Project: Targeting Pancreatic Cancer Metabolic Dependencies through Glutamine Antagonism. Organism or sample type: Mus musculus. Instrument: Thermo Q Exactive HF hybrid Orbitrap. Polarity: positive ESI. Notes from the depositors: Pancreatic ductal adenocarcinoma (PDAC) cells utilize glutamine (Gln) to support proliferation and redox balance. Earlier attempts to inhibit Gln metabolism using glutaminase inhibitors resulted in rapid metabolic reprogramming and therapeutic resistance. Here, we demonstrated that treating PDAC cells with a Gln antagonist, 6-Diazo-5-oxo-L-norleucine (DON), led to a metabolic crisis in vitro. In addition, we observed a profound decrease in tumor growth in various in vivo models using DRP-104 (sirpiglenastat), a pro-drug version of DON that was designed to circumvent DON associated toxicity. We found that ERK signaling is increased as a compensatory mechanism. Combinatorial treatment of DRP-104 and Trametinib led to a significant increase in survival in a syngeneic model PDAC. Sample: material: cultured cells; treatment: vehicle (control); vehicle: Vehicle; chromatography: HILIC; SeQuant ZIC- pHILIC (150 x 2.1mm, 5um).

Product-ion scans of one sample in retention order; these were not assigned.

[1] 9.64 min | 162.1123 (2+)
(162.1125,999)
(103.0395,186)
(60.0816,127)
(121.9094,117)
(121.9278,94)
(121.8855,91)
(85.0292,87)
(102.0920,83)
(78.0342,63)
(78.0121,55)
(78.0187,52)
(78.0064,45)
(78.0434,40)
(78.0289,38)
(121.8988,37)
(121.8614,32)
(77.9947,29)
(77.9994,29)
(78.0249,29)
(121.9474,25)
(57.0342,21)
(121.8522,21)
(109.4316,19)
(77.9822,19)
(77.9872,19)
(140.8544,18)
(109.4214,17)
(85.3187,17)

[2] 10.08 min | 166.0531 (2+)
(74.0244,999)
(56.0504,318)
(75.0271,207)
(102.0555,191)
(149.0269,189)
(166.0534,134)
(121.9280,84)
(121.8854,84)
(121.9100,70)
(78.0333,58)
(78.0109,49)
(78.0276,47)
(78.0427,42)
(78.0179,39)
(74.0611,38)
(77.9983,37)
(78.0054,34)
(121.8613,29)
(121.9482,29)

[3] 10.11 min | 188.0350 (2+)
(121.9051,999)
(188.0353,844)
(78.0323,776)
(121.9282,765)
(121.8878,684)
(78.0204,680)
(78.0116,583)
(121.9198,548)
(124.0373,417)
(77.9973,403)
(78.0061,375)
(78.0438,342)
(78.0279,338)
(121.8770,335)
(78.0390,329)
(121.9410,270)
(121.8600,263)
(121.9508,240)
(101.4697,216)
(96.0059,214)
(127.2756,213)
(109.1029,191)
(109.1195,177)
(109.0949,163)
(94.5844,162)
(180.3896,159)
(101.4617,158)
(121.8992,155)

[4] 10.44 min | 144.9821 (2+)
(121.9668,999)
(62.9298,501)
(121.9277,491)
(121.8831,451)
(121.9139,389)
(121.9026,352)
(78.0075,340)
(78.0232,338)
(78.0305,275)
(121.8641,234)
(78.0130,214)
(121.9383,209)
(78.0359,209)
(78.0431,199)
(121.9520,181)
(77.9978,180)
(78.0273,140)
(109.0828,135)
(93.7586,128)
(77.9664,111)
(78.0480,108)
(99.1669,99)
(153.9861,94)
(101.4721,93)
(77.9876,93)
(54.1755,87)
(77.9764,86)
(85.8367,85)

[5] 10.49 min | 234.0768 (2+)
(144.9931,999)
(234.0773,939)
(112.0737,224)
(121.9126,127)
(121.8898,103)
(78.0328,102)
(121.9300,98)
(78.0121,93)
(78.0239,70)
(78.0389,61)
(77.9999,43)
(121.9413,42)
(78.0190,39)
(213.4389,36)
(78.0469,36)
(121.8667,33)
(121.9219,33)
(109.1553,27)
(127.3532,27)
(77.9879,25)
(163.0033,25)
(109.1717,25)
(77.9811,23)
(93.7551,21)

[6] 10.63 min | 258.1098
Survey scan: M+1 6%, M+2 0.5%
(104.1075,999)
(258.1102,322)
(125.0001,145)
(86.0972,145)
(98.9847,83)
(184.0732,80)
(60.0816,63)
(71.0738,49)
(121.8873,26)
(121.9302,25)
(78.0091,21)
(78.0309,21)

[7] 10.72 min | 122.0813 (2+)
(104.0710,999)
(78.0327,664)
(78.0129,649)
(56.0504,640)
(122.0818,558)
(78.0243,556)
(57.0345,366)
(78.0468,355)
(75.0764,345)
(109.4271,270)
(78.0383,255)
(77.9967,241)
(78.0016,199)
(109.4029,192)
(127.6423,166)
(77.9902,156)
(127.6199,152)
(77.9854,148)
(93.7556,139)
(50.8799,136)
(127.6091,134)
(54.1763,131)
(108.3817,130)

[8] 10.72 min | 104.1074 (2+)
(104.1075,999)
(60.0816,399)
(78.0115,107)
(78.0362,104)
(121.9146,89)
(121.9299,84)
(78.0224,77)
(121.8937,63)
(121.8828,60)
(58.0660,51)
(121.9044,44)
(78.0440,38)
(78.0307,37)
(108.7066,36)
(121.8621,35)
(121.9558,32)
(78.0007,29)
(78.0485,28)
(78.0662,24)
(93.7556,24)
(77.9895,21)
(94.2262,21)
(63.1232,19)
(121.8408,19)
(71.6124,18)
(54.1611,18)
(76.8928,18)
(118.3245,18)

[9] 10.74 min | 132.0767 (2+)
(90.0556,999)
(132.0770,527)
(121.9081,131)
(78.0106,97)
(78.0321,93)
(121.8839,91)
(78.0226,88)
(121.9271,78)
(121.9382,68)
(87.0560,57)
(114.0662,40)
(78.0063,40)
(78.0175,35)
(121.9556,35)
(77.9983,35)
(94.8000,32)
(78.0466,32)
(78.0380,32)
(121.8994,31)
(121.8613,30)
(121.8943,30)
(78.0423,26)
(109.3702,26)
(93.7557,22)
(121.8757,22)
(127.5659,22)
(129.5420,21)
(109.3322,21)

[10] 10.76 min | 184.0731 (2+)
(184.0733,999)
(86.0971,374)
(124.9999,250)
(98.9847,177)
(121.8882,113)
(78.0132,111)
(121.9151,110)
(121.9364,98)
(71.0738,91)
(60.0816,74)
(78.0322,70)
(78.0376,48)
(77.9999,45)
(121.8983,39)
(78.0433,38)
(78.0215,38)
(78.0482,38)
(121.9567,37)
(121.8723,35)
(121.8633,29)
(127.5428,28)
(77.9913,28)
(121.8454,27)
(54.1884,25)
(109.3361,23)
(109.3260,22)
(127.4619,22)
(180.6926,22)

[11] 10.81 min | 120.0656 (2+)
(74.0608,999)
(56.0503,770)
(102.0554,191)
(121.8927,169)
(78.0124,154)
(78.0358,145)
(121.9376,129)
(121.9256,122)
(121.9169,101)
(78.0256,98)
(78.0458,79)
(121.9064,69)
(121.8677,65)
(78.0003,59)
(78.0302,58)
(121.9564,46)
(108.5823,45)
(84.0452,45)
(108.5739,42)
(78.0211,41)
(120.0664,38)
(126.6322,33)
(108.5629,33)
(78.0079,33)
(57.0345,31)
(103.0546,29)
(84.8951,28)
(78.0053,28)

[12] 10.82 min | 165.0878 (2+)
(118.0795,999)
(165.0883,237)
(89.0686,176)
(121.9130,106)
(100.0561,101)
(121.9312,65)
(78.0233,63)
(102.0717,62)
(78.0333,60)
(121.8866,59)
(78.0106,48)
(88.0607,47)
(60.0575,46)
(78.0162,35)
(78.0389,33)
(78.0486,30)
(121.9419,29)
(121.8728,26)
(78.0036,25)
(121.8976,23)
(87.0529,23)
(126.4004,22)
(78.0434,22)
